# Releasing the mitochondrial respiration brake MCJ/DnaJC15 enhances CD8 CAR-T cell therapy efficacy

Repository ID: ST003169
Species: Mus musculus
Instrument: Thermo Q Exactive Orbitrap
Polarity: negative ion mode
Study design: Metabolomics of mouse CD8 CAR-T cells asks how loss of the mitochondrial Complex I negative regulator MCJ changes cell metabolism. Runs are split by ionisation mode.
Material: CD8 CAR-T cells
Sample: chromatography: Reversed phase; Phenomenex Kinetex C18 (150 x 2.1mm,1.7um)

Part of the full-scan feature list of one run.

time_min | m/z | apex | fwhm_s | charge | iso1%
3.75 | 766.539 | 1.7e5 | 3 | 1 | 57
3.75 | 700.529 | 1.6e5 | 3 | 1 | 45
3.75 | 116.035 | 1.6e5 | 2 | - | -
3.75 | 578.347 | 1.5e5 | 7 | - | -
3.75 | 340.117 | 1.5e5 | 2 | - | -
3.75 | 92.726 | 1.4e5 | 2 | - | -
3.75 | 181.014 | 1.3e5 | 2 | - | -
3.75 | 790.503 | 1.3e5 | 2 | - | -
3.75 | 215.012 | 1.2e5 | 1 | - | -
3.75 | 154.966 | 1.2e5 | 2 | - | -
3.75 | 816.538 | 1.1e5 | 1 | - | -
3.75 | 778.560 | 1.1e5 | 3 | 1 | 57
3.75 | 810.494 | 1.0e5 | 3 | - | -
3.75 | 478.294 | 9.2e4 | 3 | - | -
3.75 | 217.108 | 8.8e4 | 7 | - | -
3.75 | 271.119 | 8.8e4 | 4 | - | -
3.75 | 289.129 | 8.4e4 | 4 | - | -
3.75 | 133.051 | 8.4e4 | 2 | - | -
3.75 | 540.273 | 6.8e4 | 2 | - | -
3.75 | 480.310 | 6.6e4 | 2 | - | -
3.75 | 179.056 | 6.2e4 | 3 | - | -
3.75 | 618.378 | 5.5e4 | 2 | - | -
3.75 | 528.310 | 5.4e4 | 3 | - | -
3.75 | 121.030 | 5.6e5 | 2 | - | -
3.75 | 298.070 | 3.8e5 | 2 | - | -
3.75 | 830.592 | 2.1e5 | 3 | 1 | 64
3.75 | 401.130 | 1.9e5 | 2 | - | -
3.75 | 341.109 | 1.9e5 | 2 | - | -
3.75 | 564.331 | 1.8e5 | 4 | 1 | 25
3.75 | 842.592 | 1.7e5 | 3 | 1 | 50
3.75 | 312.086 | 1.6e5 | 2 | - | -
3.75 | 772.514 | 1.6e5 | 3 | - | -
3.75 | 805.580 | 1.5e5 | 3 | - | -
3.75 | 792.576 | 1.4e5 | 3 | - | -
3.75 | 916.556 | 1.4e5 | 3 | 1 | 53
3.75 | 914.540 | 1.2e5 | 3 | 1 | 49
3.75 | 628.339 | 1.0e5 | 3 | - | -
3.75 | 862.502 | 1.0e5 | 3 | - | -
3.75 | 602.347 | 1.0e5 | 4 | - | -
3.75 | 379.083 | 9.5e4 | 1 | - | -
